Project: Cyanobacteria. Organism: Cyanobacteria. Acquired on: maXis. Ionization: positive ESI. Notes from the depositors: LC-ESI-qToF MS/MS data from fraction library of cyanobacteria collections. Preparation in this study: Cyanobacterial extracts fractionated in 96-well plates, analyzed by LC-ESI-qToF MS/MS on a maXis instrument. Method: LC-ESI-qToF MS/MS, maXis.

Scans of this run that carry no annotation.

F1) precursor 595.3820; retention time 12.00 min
96.080 = 9
105.068 = 7
137.133 = 9
155.076 = 8
161.095 = 7
218.060 = 9
226.957 = 10
257.073 = 8
261.220 = 13
262.220 = 10
264.263 = 8
281.170 = 8
313.273 = 13
314.281 = 8
315.273 = 12
331.158 = 8
335.251 = 13
336.275 = 7
339.146 = 7
362.922 = 9
381.301 = 10
434.366 = 9
475.249 = 10
491.721 = 7
525.283 = 25
526.276 = 12
527.302 = 8
529.805 = 8
551.588 = 7
573.486 = 10
574.491 = 12
576.418 = 7
592.635 = 8
593.326 = 11
593.447 = 8
595.379 = 100

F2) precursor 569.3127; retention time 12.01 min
82.990 = 9
144.930 = 7
158.966 = 23
187.053 = 7
205.154 = 8
226.950 = 28
241.275 = 8
282.282 = 7
289.085 = 7
294.942 = 11
301.143 = 14
312.340 = 7
362.925 = 24
365.936 = 7
401.240 = 6
409.229 = 7
430.912 = 12
447.207 = 7
449.229 = 7
473.337 = 7
502.468 = 7
508.563 = 9
511.575 = 6
512.269 = 7
522.122 = 8
522.550 = 9
524.280 = 7
524.558 = 8
534.341 = 9
551.523 = 7
565.605 = 7
566.332 = 7
566.622 = 8
567.350 = 9
567.454 = 7
569.312 = 100

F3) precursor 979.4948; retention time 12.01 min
90.976 = 10
129.989 = 10
147.114 = 10
173.074 = 9
226.951 = 32
291.200 = 10
299.068 = 11
301.092 = 11
301.209 = 9
327.216 = 9
333.238 = 10
401.928 = 14
430.908 = 11
462.792 = 12
490.023 = 10
494.560 = 11
495.564 = 13
498.313 = 11
498.914 = 10
519.287 = 17
522.597 = 14
559.282 = 24
636.480 = 10
656.510 = 9
673.883 = 10
685.469 = 13
775.532 = 100
776.535 = 60
777.544 = 29
778.542 = 9
797.527 = 34
811.443 = 10
843.505 = 11
933.473 = 18
975.714 = 11
977.696 = 11

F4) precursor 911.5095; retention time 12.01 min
96.039 = 5
189.160 = 4
226.949 = 11
337.141 = 5
349.171 = 5
359.221 = 5
361.158 = 4
362.937 = 5
411.899 = 5
416.367 = 4
438.507 = 4
494.562 = 44
495.569 = 15
497.306 = 12
515.228 = 4
519.293 = 7
522.602 = 9
523.598 = 9
525.215 = 4
553.237 = 4
624.361 = 5
636.500 = 5
649.511 = 4
705.475 = 4
775.529 = 100
776.532 = 78
776.872 = 5
777.532 = 10
778.087 = 4
778.552 = 6
796.438 = 4
880.752 = 5
907.528 = 7
907.797 = 5
909.602 = 4
909.654 = 9

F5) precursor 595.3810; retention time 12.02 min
113.135 = 9
158.961 = 9
161.137 = 8
171.061 = 9
177.169 = 10
186.082 = 9
199.095 = 10
226.955 = 19
254.294 = 9
296.327 = 10
314.274 = 9
314.305 = 10
326.877 = 8
331.170 = 9
332.297 = 8
335.257 = 8
336.258 = 8
365.163 = 8
430.918 = 10
465.303 = 8
479.483 = 9
509.278 = 12
510.553 = 9
515.254 = 11
525.285 = 23
526.283 = 11
550.593 = 9
553.009 = 10
562.339 = 10
573.474 = 9
576.407 = 12
577.405 = 11
593.351 = 11
593.402 = 9
593.641 = 11
595.380 = 100

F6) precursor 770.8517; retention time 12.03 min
149.024 = 10
169.010 = 9
192.150 = 10
203.052 = 9
226.949 = 80
235.094 = 11
239.237 = 12
270.221 = 11
294.934 = 14
304.968 = 10
313.268 = 14
336.256 = 12
362.923 = 17
384.268 = 11
395.171 = 9
401.299 = 14
429.365 = 16
430.907 = 19
477.389 = 11
494.567 = 10
495.556 = 11
497.303 = 100
498.316 = 19
499.891 = 11
519.290 = 44
520.301 = 22
535.279 = 11
566.885 = 34
591.491 = 16
634.871 = 15
637.403 = 14
702.390 = 10
706.445 = 11
727.489 = 17
750.585 = 9
768.557 = 11

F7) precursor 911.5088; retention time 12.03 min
180.066 = 9
192.180 = 8
226.949 = 26
293.159 = 8
301.122 = 8
319.217 = 8
336.932 = 8
362.919 = 12
391.271 = 8
395.179 = 7
401.240 = 9
430.926 = 8
441.304 = 14
469.939 = 7
487.338 = 8
491.755 = 8
494.563 = 100
495.567 = 21
497.299 = 8
505.269 = 8
519.289 = 20
522.595 = 12
523.604 = 12
539.237 = 13
613.363 = 8
702.869 = 9
775.526 = 66
776.534 = 42
777.546 = 13
839.501 = 8
898.655 = 7
907.518 = 9
908.659 = 11
909.403 = 8
909.545 = 14
909.657 = 8

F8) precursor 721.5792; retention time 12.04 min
142.945 = 34
175.030 = 31
226.951 = 41
241.073 = 34
243.934 = 31
272.194 = 33
292.233 = 31
325.235 = 39
369.343 = 30
383.273 = 30
397.270 = 37
405.308 = 33
442.312 = 36
447.905 = 34
465.162 = 33
469.270 = 43
481.167 = 36
489.075 = 31
493.558 = 35
588.506 = 33
616.402 = 33
627.602 = 31
652.471 = 33
653.371 = 31
657.360 = 53
685.426 = 67
686.931 = 35
706.458 = 33
717.424 = 30
718.595 = 50
718.810 = 85
719.378 = 40
719.496 = 57
719.577 = 33
719.822 = 77
721.574 = 100

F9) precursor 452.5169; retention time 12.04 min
127.143 = 3
149.017 = 3
174.996 = 3
184.879 = 2
184.982 = 2
214.244 = 3
217.111 = 3
226.250 = 3
226.951 = 3
228.264 = 4
249.006 = 2
254.276 = 2
256.298 = 2
259.103 = 3
267.145 = 4
277.180 = 2
284.957 = 2
285.142 = 3
301.997 = 3
315.153 = 3
320.864 = 2
385.139 = 2
385.177 = 2
393.195 = 3
406.810 = 2
413.274 = 3
414.266 = 3
419.253 = 5
437.462 = 2
450.240 = 3
450.517 = 3
452.517 = 100

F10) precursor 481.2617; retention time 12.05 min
138.128 = 5
149.017 = 5
199.096 = 6
201.030 = 5
206.988 = 7
209.035 = 3
224.195 = 5
250.179 = 5
256.266 = 7
259.110 = 5
280.967 = 7
289.173 = 6
331.254 = 5
355.166 = 5
364.180 = 7
373.153 = 5
411.116 = 6
421.427 = 5
421.476 = 5
438.491 = 4
439.300 = 5
440.991 = 6
441.292 = 14
442.302 = 6
446.286 = 5
447.067 = 7
478.286 = 5
478.361 = 6
479.245 = 9
479.391 = 7
479.425 = 4
481.262 = 100

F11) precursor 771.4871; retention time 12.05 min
158.961 = 21
226.949 = 82
228.949 = 9
239.233 = 11
257.271 = 13
265.963 = 9
301.216 = 11
313.269 = 19
315.188 = 11
393.214 = 10
401.939 = 9
430.911 = 39
467.346 = 11
469.276 = 11
475.857 = 10
489.310 = 11
494.552 = 12
497.306 = 34
498.314 = 23
498.897 = 53
499.913 = 10
519.291 = 37
566.883 = 40
600.499 = 11
603.331 = 11
615.111 = 11
617.468 = 10
634.882 = 24
634.925 = 10
638.943 = 10
701.411 = 9
702.450 = 11
702.899 = 11
712.482 = 10
769.534 = 11
771.488 = 100

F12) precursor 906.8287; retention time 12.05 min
145.957 = 10
226.950 = 100
243.938 = 8
245.093 = 8
265.961 = 10
294.928 = 10
306.880 = 8
362.923 = 17
385.167 = 9
430.912 = 13
474.230 = 8
494.568 = 29
508.824 = 10
547.289 = 9
553.380 = 8
554.219 = 8
567.205 = 11
609.256 = 8
612.488 = 11
624.381 = 12
627.222 = 10
631.329 = 9
634.873 = 10
637.410 = 8
691.552 = 9
702.860 = 23
737.518 = 8
770.510 = 8
770.849 = 21
775.536 = 9
839.473 = 10
839.527 = 14
840.498 = 15
902.618 = 8
903.563 = 21
904.574 = 27

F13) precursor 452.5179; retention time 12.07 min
199.097 = 5
250.886 = 6
266.792 = 7
314.956 = 4
337.117 = 4
365.116 = 4
366.124 = 4
393.209 = 6
395.375 = 4
413.280 = 4
449.206 = 4
449.750 = 5
450.215 = 6
450.468 = 5
452.518 = 100

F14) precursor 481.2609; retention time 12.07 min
121.139 = 5
126.031 = 5
141.157 = 6
166.089 = 5
174.931 = 7
188.101 = 6
226.182 = 6
229.233 = 4
251.267 = 5
254.289 = 6
258.275 = 5
287.147 = 5
325.075 = 4
344.225 = 5
353.154 = 4
357.094 = 5
371.173 = 5
373.708 = 7
389.217 = 5
399.145 = 5
411.223 = 5
413.259 = 5
413.911 = 5
441.301 = 5
442.319 = 6
461.442 = 5
478.319 = 5
478.515 = 4
479.255 = 4
479.325 = 6
479.512 = 5
479.545 = 9
481.262 = 100

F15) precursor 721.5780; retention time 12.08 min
115.113 = 5
127.850 = 6
158.959 = 6
203.133 = 5
226.948 = 8
242.923 = 5
271.084 = 5
287.683 = 4
294.936 = 8
301.210 = 5
305.102 = 5
328.764 = 5
350.941 = 5
363.243 = 5
397.270 = 5
409.183 = 5
412.451 = 4
430.918 = 17
441.298 = 4
471.358 = 5
491.348 = 5
520.879 = 5
612.489 = 6
618.500 = 5
651.423 = 5
653.431 = 5
657.380 = 4
661.202 = 5
685.437 = 100
685.543 = 5
686.430 = 5
718.604 = 5
718.814 = 11
719.546 = 7
719.821 = 9
721.580 = 11

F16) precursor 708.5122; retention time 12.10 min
266.035 = 2
383.229 = 4
384.240 = 2
439.310 = 29
440.311 = 11
495.387 = 100
496.391 = 35
497.392 = 5
551.463 = 49
552.465 = 25
553.477 = 4
607.538 = 20
608.547 = 6
609.547 = 6
662.647 = 2
663.618 = 74
664.618 = 30
665.616 = 8
666.639 = 5
706.330 = 4
706.662 = 3
706.984 = 3

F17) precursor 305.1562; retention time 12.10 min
156.173 = 22
303.180 = 100
303.215 = 38
303.312 = 25

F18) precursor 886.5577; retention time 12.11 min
158.024 = 22
159.002 = 32
219.166 = 25
223.188 = 23
226.237 = 25
227.006 = 100
227.256 = 24
257.217 = 25
263.305 = 26
271.036 = 26
377.190 = 22
402.034 = 25
431.017 = 32
459.337 = 44
473.342 = 23
482.878 = 27
494.700 = 37
499.005 = 25
519.386 = 27
523.738 = 40
543.388 = 35
547.402 = 32
548.411 = 34
575.402 = 44
576.450 = 23
582.367 = 22
597.700 = 22
607.402 = 60
613.635 = 22
680.612 = 23
816.726 = 32
817.708 = 29
825.722 = 38
868.015 = 24
882.650 = 25
884.886 = 30

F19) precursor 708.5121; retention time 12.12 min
383.327 = 4
439.418 = 26
440.423 = 9
495.506 = 100
496.510 = 30
497.511 = 6
551.596 = 49
552.600 = 23
553.600 = 4
607.688 = 18
608.687 = 6
609.695 = 2
663.776 = 70
664.780 = 26
665.782 = 8
706.492 = 4
706.825 = 3

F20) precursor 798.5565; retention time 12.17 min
121.143 = 7
130.049 = 5
134.156 = 5
134.178 = 6
135.164 = 4
136.154 = 5
136.176 = 100
137.175 = 25
137.986 = 4
138.170 = 10
153.132 = 4
218.170 = 5
266.092 = 4
363.105 = 7
418.324 = 5
445.500 = 5
457.067 = 4
459.457 = 4
463.496 = 7
463.528 = 4
463.998 = 5
464.497 = 5
464.997 = 5
467.041 = 4
471.012 = 4
499.136 = 8
519.536 = 8
552.677 = 4
623.702 = 4
663.761 = 7
665.781 = 5
666.771 = 6
685.880 = 5
729.813 = 5
730.744 = 5
795.932 = 4

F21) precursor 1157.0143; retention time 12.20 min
213.173 = 4
218.043 = 3
227.059 = 13
266.088 = 5
269.083 = 6
305.111 = 4
363.109 = 4
376.049 = 4
431.123 = 3
431.514 = 4
435.273 = 3
494.804 = 100
495.808 = 38
496.419 = 3
496.817 = 7
497.815 = 7
499.141 = 10
500.150 = 3
531.790 = 4
590.773 = 5
603.622 = 4
685.705 = 3
685.788 = 4
691.713 = 3
701.745 = 4
805.241 = 3
812.829 = 3
816.187 = 4
818.578 = 4
874.931 = 4
890.939 = 3
954.068 = 4
992.277 = 4
1053.708 = 4
1088.296 = 4
1093.314 = 3

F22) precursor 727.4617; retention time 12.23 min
685.606 = 100
686.609 = 48
687.613 = 10
688.618 = 2
725.699 = 26

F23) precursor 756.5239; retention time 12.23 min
221.751 = 46
227.007 = 42
256.225 = 34
261.017 = 41
266.030 = 40
279.268 = 66
285.167 = 34
352.895 = 40
361.302 = 34
365.297 = 38
374.451 = 38
402.027 = 56
425.391 = 39
425.867 = 41
431.021 = 37
448.010 = 36
494.686 = 77
495.356 = 39
511.415 = 46
556.999 = 41
601.020 = 36
652.117 = 34
685.574 = 58
685.614 = 37
686.609 = 55
689.778 = 47
691.756 = 41
698.869 = 39
709.544 = 34
711.562 = 71
712.552 = 41
713.926 = 34
720.899 = 45
751.140 = 34
754.674 = 38
754.721 = 100

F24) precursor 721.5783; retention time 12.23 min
159.010 = 5
192.165 = 3
216.981 = 3
219.047 = 4
247.260 = 4
248.265 = 3
285.314 = 4
299.339 = 4
301.292 = 4
330.203 = 3
361.207 = 4
363.010 = 8
398.373 = 5
401.387 = 5
401.947 = 3
431.017 = 4
446.435 = 3
446.822 = 3
452.428 = 4
483.404 = 4
583.123 = 3
652.078 = 4
654.600 = 3
657.519 = 5
670.725 = 3
685.285 = 3
685.604 = 100
685.801 = 4
686.602 = 6
705.647 = 6
717.691 = 4
718.655 = 3
718.989 = 9
719.706 = 6
719.994 = 12
721.569 = 4

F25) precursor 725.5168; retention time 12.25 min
122.122 = 3
129.082 = 3
145.084 = 3
149.133 = 3
160.001 = 2
194.247 = 2
215.205 = 3
227.003 = 5
247.234 = 3
317.246 = 3
350.252 = 3
397.382 = 3
424.392 = 3
448.025 = 3
455.370 = 3
469.379 = 3
470.040 = 2
483.413 = 4
487.992 = 3
548.853 = 3
583.053 = 3
657.523 = 4
660.584 = 3
679.551 = 3
685.598 = 100
685.754 = 3
686.600 = 41
687.601 = 17
688.772 = 3
691.601 = 3
705.786 = 3
706.241 = 3
706.308 = 4
706.654 = 3
721.748 = 5
723.755 = 5

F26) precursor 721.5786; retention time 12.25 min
70.947 = 11
119.073 = 8
158.997 = 18
171.143 = 8
201.993 = 9
229.203 = 9
231.045 = 10
243.138 = 8
250.235 = 8
291.256 = 9
292.296 = 9
299.325 = 10
304.329 = 9
331.365 = 12
347.371 = 9
363.017 = 14
367.377 = 9
378.987 = 8
380.005 = 9
397.372 = 14
431.015 = 16
445.417 = 10
462.996 = 9
483.406 = 9
537.985 = 9
570.623 = 8
589.526 = 8
603.000 = 8
638.622 = 8
651.569 = 9
652.602 = 8
685.596 = 100
686.592 = 13
719.000 = 20
719.692 = 12
719.984 = 11

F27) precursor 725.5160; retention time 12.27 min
97.110 = 6
122.159 = 12
167.140 = 6
195.232 = 7
215.227 = 6
219.026 = 8
227.058 = 11
266.103 = 7
295.080 = 6
333.332 = 6
363.099 = 6
397.457 = 9
398.486 = 6
421.104 = 6
470.518 = 6
476.570 = 6
566.160 = 7
572.845 = 6
585.744 = 6
588.774 = 18
589.780 = 8
597.841 = 6
626.766 = 6
636.970 = 6
663.750 = 6
672.590 = 7
685.760 = 100
686.761 = 39
686.876 = 7
687.773 = 10
706.481 = 7
706.824 = 6
721.924 = 15
722.614 = 6
722.921 = 17
723.908 = 11

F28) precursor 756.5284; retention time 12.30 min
94.109 = 36
125.154 = 41
149.179 = 33
157.118 = 32
227.056 = 57
431.120 = 33
431.169 = 37
455.381 = 31
459.994 = 31
490.694 = 30
526.974 = 47
530.788 = 35
557.131 = 41
562.784 = 30
585.219 = 36
588.784 = 37
618.703 = 48
619.700 = 30
620.374 = 32
628.672 = 30
676.687 = 30
687.904 = 30
690.781 = 33
700.334 = 33
705.951 = 33
711.705 = 39
712.711 = 39
750.908 = 32
752.886 = 90
753.017 = 32
753.430 = 34
753.902 = 94
754.409 = 100
754.757 = 51
754.913 = 44

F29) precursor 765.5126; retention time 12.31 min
137.122 = 32
139.955 = 32
141.125 = 40
159.041 = 34
227.058 = 100
257.225 = 44
289.064 = 58
355.426 = 41
357.079 = 32
360.080 = 34
369.139 = 39
393.443 = 60
431.118 = 60
481.504 = 33
481.538 = 39
482.513 = 59
483.518 = 83
489.541 = 32
490.121 = 34
497.536 = 38
501.144 = 34
509.506 = 44
511.532 = 65
512.534 = 38
567.154 = 32
570.813 = 33
588.786 = 46
589.754 = 37
635.179 = 52
745.908 = 33
761.594 = 36
761.812 = 33
761.917 = 47
762.248 = 32
762.923 = 56
763.891 = 47

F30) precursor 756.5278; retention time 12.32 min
159.036 = 33
206.258 = 47
227.060 = 69
244.055 = 32
276.260 = 34
325.288 = 34
363.102 = 50
402.136 = 33
422.034 = 40
429.428 = 34
499.133 = 33
583.330 = 34
601.779 = 32
617.266 = 34
618.719 = 59
621.765 = 43
645.730 = 34
677.362 = 41
685.759 = 33
688.678 = 40
706.937 = 32
707.138 = 37
707.541 = 35
711.720 = 45
714.830 = 37
722.842 = 34
723.773 = 33
752.900 = 95
753.893 = 100
754.416 = 75
754.790 = 33

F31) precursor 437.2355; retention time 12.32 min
159.084 = 81
165.091 = 61
184.984 = 97
224.261 = 88
255.014 = 68
266.091 = 63
301.326 = 72
400.959 = 63
403.922 = 82
434.418 = 61
434.467 = 81
435.384 = 58
435.420 = 100
435.506 = 75

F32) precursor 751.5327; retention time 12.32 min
159.036 = 33
179.790 = 27
214.254 = 26
227.058 = 48
244.304 = 33
266.088 = 39
270.116 = 27
277.068 = 26
311.137 = 27
363.096 = 33
460.153 = 31
476.168 = 27
494.805 = 59
495.811 = 26
523.831 = 27
543.900 = 27
605.682 = 33
621.765 = 28
623.260 = 41
673.807 = 33
681.863 = 27
683.758 = 60
684.750 = 27
689.896 = 32
703.226 = 28
707.196 = 30
709.512 = 26
709.714 = 100
710.726 = 56
711.721 = 45
712.708 = 26
746.399 = 31
748.232 = 93
749.236 = 27
749.874 = 39
749.921 = 31

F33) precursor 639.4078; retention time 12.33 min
136.175 = 25
173.163 = 24
213.210 = 29
227.060 = 32
266.086 = 29
287.331 = 23
309.327 = 23
325.349 = 24
341.370 = 23
357.374 = 32
363.095 = 26
377.347 = 25
381.419 = 23
393.384 = 29
396.364 = 21
408.497 = 24
432.126 = 21
433.435 = 24
437.148 = 23
449.421 = 27
466.749 = 23
485.536 = 29
505.151 = 25
516.141 = 23
551.592 = 25
560.804 = 24
569.599 = 42
570.591 = 45
570.762 = 23
571.295 = 22
573.214 = 22
576.670 = 22
618.349 = 27
636.825 = 71
637.189 = 23
637.710 = 100

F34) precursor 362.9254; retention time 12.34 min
91.018 = 5
153.159 = 5
157.053 = 6
159.039 = 79
160.037 = 6
179.150 = 7
226.926 = 4
227.019 = 5
227.058 = 100
228.065 = 11
229.069 = 5
290.238 = 5
296.114 = 5
302.289 = 6
305.299 = 4
328.409 = 5
361.065 = 5
361.318 = 18
361.366 = 5
361.409 = 6

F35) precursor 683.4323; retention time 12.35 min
122.157 = 58
133.057 = 55
153.127 = 47
162.203 = 46
165.096 = 63
175.194 = 45
193.142 = 58
231.223 = 49
237.188 = 46
256.221 = 53
363.095 = 72
417.422 = 51
429.330 = 46
431.143 = 64
464.533 = 47
470.137 = 46
492.582 = 57
530.272 = 46
538.755 = 42
595.574 = 54
604.827 = 66
607.669 = 47
611.690 = 49
613.640 = 47
616.684 = 44
618.831 = 46
619.725 = 48
623.858 = 49
624.649 = 43
646.091 = 51
664.775 = 46
679.760 = 44
680.761 = 46
681.021 = 43
681.708 = 54
681.873 = 100

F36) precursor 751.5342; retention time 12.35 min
117.153 = 57
159.034 = 46
227.062 = 78
255.282 = 46
266.107 = 44
272.820 = 55
273.099 = 41
285.307 = 38
296.337 = 43
301.355 = 46
369.037 = 43
420.421 = 40
420.454 = 45
431.124 = 52
488.494 = 47
616.835 = 39
618.715 = 63
618.890 = 42
660.793 = 40
683.775 = 50
694.733 = 39
707.151 = 46
709.723 = 100
711.010 = 40
711.725 = 40
712.736 = 72
713.732 = 58
725.849 = 41
731.180 = 51
747.883 = 39
748.862 = 55
749.107 = 40
749.218 = 41
749.813 = 63

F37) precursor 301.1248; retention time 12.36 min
141.121 = 50
173.192 = 34
184.976 = 100
185.978 = 35
195.214 = 50
215.147 = 51
229.178 = 66
259.011 = 33
260.079 = 45
283.306 = 73
299.276 = 85
299.317 = 67
299.360 = 34

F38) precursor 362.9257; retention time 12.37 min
150.981 = 6
159.039 = 68
227.057 = 100
228.060 = 11
259.241 = 7
297.238 = 7
315.142 = 8
347.177 = 7
361.279 = 7
361.308 = 14
361.333 = 7
361.394 = 5

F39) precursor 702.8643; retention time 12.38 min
85.023 = 9
131.125 = 9
139.174 = 8
159.037 = 22
175.220 = 9
215.760 = 12
227.058 = 100
228.063 = 23
237.255 = 9
242.279 = 9
266.084 = 10
273.820 = 9
295.078 = 9
303.337 = 8
327.294 = 9
331.243 = 9
363.106 = 20
377.331 = 9
431.123 = 62
432.120 = 13
435.144 = 8
439.002 = 10
448.497 = 9
499.139 = 39
500.141 = 12
502.728 = 9
525.614 = 9
567.164 = 25
568.171 = 13
570.605 = 9
631.722 = 9
634.723 = 10
637.713 = 9
699.846 = 14
699.931 = 14
700.775 = 10

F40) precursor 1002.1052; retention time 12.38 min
130.052 = 7
159.041 = 8
227.057 = 10
277.230 = 8
287.260 = 7
305.042 = 7
315.199 = 7
353.055 = 7
362.400 = 7
363.100 = 10
441.508 = 7
447.508 = 8
453.549 = 9
467.760 = 7
493.898 = 7
494.801 = 100
494.934 = 8
495.805 = 58
495.860 = 6
496.808 = 15
520.835 = 7
522.845 = 71
522.925 = 6
523.854 = 25
524.859 = 14
525.897 = 10
569.597 = 7
606.196 = 7
704.842 = 7
738.842 = 8
798.705 = 7
800.157 = 10
801.921 = 13
857.970 = 7
915.743 = 7
947.001 = 7
